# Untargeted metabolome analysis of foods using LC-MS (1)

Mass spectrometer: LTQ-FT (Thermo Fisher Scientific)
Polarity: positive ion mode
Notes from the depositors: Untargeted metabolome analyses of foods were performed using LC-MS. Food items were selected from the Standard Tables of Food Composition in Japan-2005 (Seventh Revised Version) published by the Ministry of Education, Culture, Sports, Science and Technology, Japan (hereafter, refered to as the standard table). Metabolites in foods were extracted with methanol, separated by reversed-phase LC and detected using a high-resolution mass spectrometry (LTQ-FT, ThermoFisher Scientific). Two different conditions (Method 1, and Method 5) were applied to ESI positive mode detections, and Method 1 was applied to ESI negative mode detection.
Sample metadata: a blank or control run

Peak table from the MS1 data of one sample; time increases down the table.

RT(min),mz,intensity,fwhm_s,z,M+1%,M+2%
80.67,1104.784,2.7e3,14,-,-,-
80.67,502.192,2.6e3,29,-,-,-
80.74,249.206,3.2e3,55,-,-,-
80.77,253.086,5.5e3,13,1,14,-
80.77,789.166,4.7e3,13,-,-,-
80.77,440.267,3.8e3,11,1,37,-
80.77,390.303,3.7e3,65,-,-,-
80.77,552.427,3.7e3,13,-,-,-
80.77,424.944,2.9e3,11,-,-,-
80.77,424.950,2.5e3,15,-,-,-
80.80,311.221,5.7e3,15,-,-,-
80.80,357.245,3.1e3,27,-,-,-
80.84,360.274,3.7e3,63,-,-,-
80.90,381.243,4.1e3,59,-,-,-
80.90,502.189,2.6e3,28,-,-,-
80.90,460.342,2.5e3,20,-,-,-
80.93,690.498,6.1e3,6,-,-,-
80.93,355.230,3.5e3,70,-,-,-
80.93,394.576,3.0e3,19,-,-,-
80.93,920.653,2.8e3,28,-,-,-
80.96,373.240,5.7e3,44,-,-,-
80.96,297.242,4.8e3,17,1,30,-
80.96,394.569,2.6e3,8,-,-,-
80.99,552.408,4.3e3,24,-,-,-
81.02,342.254,2.9e3,19,-,-,-
81.02,345.282,2.7e3,95,1,24,-
81.05,283.263,2.6e3,7,-,-,-
81.09,297.242,5.0e3,27,-,-,-
81.15,431.243,2.5e3,83,-,-,-
81.18,357.245,3.5e3,88,-,-,-
81.18,360.274,3.3e3,9,-,-,-
81.21,394.573,3.3e3,26,-,-,-
81.21,424.925,3.2e3,26,-,-,-
81.24,311.221,5.7e3,32,-,-,-
81.24,789.131,4.8e3,28,-,-,-
81.24,552.399,4.4e3,19,-,-,-
81.27,690.531,2.8e3,15,-,-,-
81.31,283.263,3.0e3,25,-,-,-
81.31,460.337,2.9e3,15,-,-,-
81.31,332.279,2.6e3,13,-,-,-
81.34,394.576,3.4e3,8,-,-,-
81.34,424.927,3.2e3,13,-,-,-
81.37,358.368,6.0e3,29,-,-,-
81.37,253.086,5.2e3,32,1,23,-
81.37,342.254,3.3e3,25,-,-,-
81.37,360.274,3.3e3,27,-,-,-
81.40,355.230,3.2e3,21,-,-,-
81.40,413.233,2.9e3,44,-,-,-
81.43,381.243,2.6e3,8,-,-,-
81.46,253.086,5.5e3,56,-,-,-
81.46,440.267,4.9e3,53,-,-,-
81.46,690.479,3.7e3,38,-,-,-
81.46,332.279,2.7e3,25,-,-,-
81.46,394.564,2.5e3,13,-,-,-
81.50,613.792,6.1e3,19,-,-,-
81.50,552.417,4.3e3,43,-,-,-
81.53,297.242,5.1e3,10,-,-,-
81.59,460.344,2.9e3,61,-,-,-
81.59,269.211,2.6e3,21,-,-,-
81.63,392.287,3.2e3,169,-,-,-
81.69,297.242,5.1e3,8,-,-,-
81.69,399.253,3.0e3,59,-,-,-
81.72,613.822,4.3e3,12,-,-,-
81.72,690.546,4.1e3,8,-,-,-
81.72,552.441,3.0e3,14,-,-,-
81.75,311.221,5.2e3,15,-,-,-
81.75,690.532,4.9e3,11,-,-,-
81.75,613.807,4.5e3,10,-,-,-
81.75,552.427,3.1e3,13,-,-,-
81.75,360.274,2.8e3,8,-,-,-
81.78,424.942,3.3e3,26,-,-,-
81.82,613.770,5.3e3,12,-,-,-
81.82,342.254,3.3e3,36,-,-,-
81.82,249.206,2.8e3,40,-,-,-
81.85,394.588,3.5e3,16,-,-,-
81.85,920.677,2.9e3,31,-,-,-
81.85,502.194,2.6e3,36,-,-,-
81.85,460.352,2.5e3,22,-,-,-
81.89,1104.793,2.7e3,41,-,-,-
81.92,789.159,4.8e3,20,-,-,-
81.92,345.282,3.2e3,93,-,-,-
81.92,332.279,2.9e3,24,-,-,-
81.92,517.964,2.6e3,336,-,-,-
81.95,789.144,4.8e3,23,-,-,-
81.95,394.581,3.7e3,25,-,-,-
81.99,690.467,2.9e3,31,-,-,-
82.02,1380.935,3.5e3,22,-,-,-
82.02,394.573,3.4e3,14,-,-,-
82.02,502.179,2.6e3,10,-,-,-
82.06,311.221,5.7e3,35,-,-,-
82.06,283.263,2.7e3,21,-,-,-
82.09,424.921,3.1e3,18,-,-,-
82.09,394.567,2.9e3,10,-,-,-
82.09,323.240,2.5e3,16,-,-,-
82.13,690.477,4.9e3,18,-,-,-
82.13,613.756,4.6e3,14,-,-,-
82.13,789.111,3.7e3,18,-,-,-
82.13,332.279,2.8e3,14,-,-,-
82.13,394.561,2.8e3,20,-,-,-
82.16,424.927,3.7e3,43,-,-,-
